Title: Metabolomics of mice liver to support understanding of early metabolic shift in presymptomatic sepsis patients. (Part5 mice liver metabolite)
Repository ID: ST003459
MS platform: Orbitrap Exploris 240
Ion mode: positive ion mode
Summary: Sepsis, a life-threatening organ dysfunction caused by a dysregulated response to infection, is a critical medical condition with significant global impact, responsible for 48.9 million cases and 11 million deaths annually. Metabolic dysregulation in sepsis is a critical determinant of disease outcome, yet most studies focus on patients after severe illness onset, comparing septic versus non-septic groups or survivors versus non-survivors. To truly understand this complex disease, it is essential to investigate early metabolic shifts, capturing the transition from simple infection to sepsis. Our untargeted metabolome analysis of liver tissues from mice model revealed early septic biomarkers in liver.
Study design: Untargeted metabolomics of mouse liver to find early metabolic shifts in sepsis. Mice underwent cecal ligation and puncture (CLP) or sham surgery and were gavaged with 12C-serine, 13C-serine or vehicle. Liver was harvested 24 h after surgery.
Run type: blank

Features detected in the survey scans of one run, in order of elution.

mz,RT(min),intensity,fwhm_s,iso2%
97.966,4.15,2.6e4,15,-
346.009,4.15,2.0e4,60,-
306.895,4.15,1.8e4,43,-
96.982,4.16,5.3e4,38,-
94.065,4.18,5.4e4,7,-
463.808,4.18,4.1e4,10,-
281.876,4.18,3.0e4,118,-
489.806,4.18,2.0e4,11,-
160.961,4.18,1.8e4,108,-
162.956,4.19,2.3e5,120,-
79.956,4.19,9.8e4,45,-
163.940,4.19,9.3e4,121,-
482.834,4.19,4.7e4,17,-
460.830,4.19,3.6e4,14,-
180.967,4.19,3.0e4,13,-
279.884,4.19,2.6e4,20,-
461.830,4.19,2.4e4,15,-
309.870,4.19,2.2e4,60,-
487.838,4.19,2.0e4,12,-
426.798,4.19,1.9e4,13,-
484.828,4.20,1.4e5,38,9
470.812,4.20,8.7e4,18,-
467.801,4.20,8.1e4,44,-
400.800,4.20,4.9e4,50,-
488.822,4.20,4.5e4,19,-
294.908,4.20,4.2e4,191,-
471.795,4.20,2.9e4,9,-
465.806,4.20,2.1e4,37,-
365.105,4.20,1.9e4,6,-
462.825,4.21,1.3e5,19,18
408.788,4.21,2.3e4,60,-
75.055,4.21,1.9e4,23,-
73.969,4.22,2.7e5,13,-
240.123,4.22,2.2e4,15,-
103.050,4.25,8.4e4,15,-
480.836,4.25,5.2e4,17,-
166.988,4.25,2.5e4,72,-
505.831,4.25,1.9e4,12,-
270.279,4.25,1.9e4,175,-
236.149,4.25,1.9e4,5,-
